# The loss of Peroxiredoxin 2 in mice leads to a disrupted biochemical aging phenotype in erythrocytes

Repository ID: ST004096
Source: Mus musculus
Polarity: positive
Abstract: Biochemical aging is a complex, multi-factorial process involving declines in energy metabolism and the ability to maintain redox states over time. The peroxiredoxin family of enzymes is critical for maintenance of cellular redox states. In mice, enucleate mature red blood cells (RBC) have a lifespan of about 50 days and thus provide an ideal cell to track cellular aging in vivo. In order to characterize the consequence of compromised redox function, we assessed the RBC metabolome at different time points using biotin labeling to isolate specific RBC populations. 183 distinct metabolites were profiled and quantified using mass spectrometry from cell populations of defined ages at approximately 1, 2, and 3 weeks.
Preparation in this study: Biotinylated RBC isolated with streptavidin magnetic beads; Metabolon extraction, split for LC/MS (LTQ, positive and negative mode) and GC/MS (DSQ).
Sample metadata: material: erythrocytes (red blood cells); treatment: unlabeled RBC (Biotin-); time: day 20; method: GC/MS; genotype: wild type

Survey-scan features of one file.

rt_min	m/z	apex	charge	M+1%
15.15	221.2	1.9e5	-	-
15.15	204.8	1.8e5	-	-
15.15	163.0	8.8e4	-	-
15.15	401.0	7.1e4	-	-
15.15	203.8	6.9e4	-	-
15.16	249.0	1.2e5	-	-
15.16	146.2	1.1e5	-	-
15.16	179.1	8.4e4	-	-
15.16	97.1	6.6e4	-	-
15.17	280.2	1.1e5	-	-
15.17	131.1	8.3e4	-	-
15.17	95.2	7.9e4	-	-
15.17	343.1	1.3e5	-	-
15.17	328.0	7.1e4	-	-
15.17	415.3	6.7e4	-	-
15.18	204.2	8.2e4	-	-
15.18	342.1	2.4e5	-	-
15.18	71.9	9.3e4	-	-
15.18	339.2	6.9e4	-	-
15.19	149.1	7.4e4	-	-
15.19	295.1	6.7e4	1	32
15.20	430.2	1.1e5	-	-
15.20	132.5	1.1e5	-	-
15.20	253.1	8.6e4	-	-
15.20	251.0	1.0e5	-	-
15.20	203.3	6.9e4	-	-
15.21	190.5	1.2e5	-	-
15.21	299.1	6.8e4	-	-
15.21	77.1	7.7e4	-	-
15.21	94.9	7.2e4	-	-
15.22	279.7	8.4e4	-	-
15.22	89.1	7.3e4	-	-
15.22	354.5	9.4e4	-	-
15.22	253.1	8.3e4	-	-
15.23	162.9	8.1e4	-	-
15.23	118.6	7.5e4	-	-
15.23	59.0	1.1e5	-	-
15.23	195.2	8.2e4	-	-
15.23	339.8	7.6e4	-	-
15.23	219.2	6.9e4	-	-
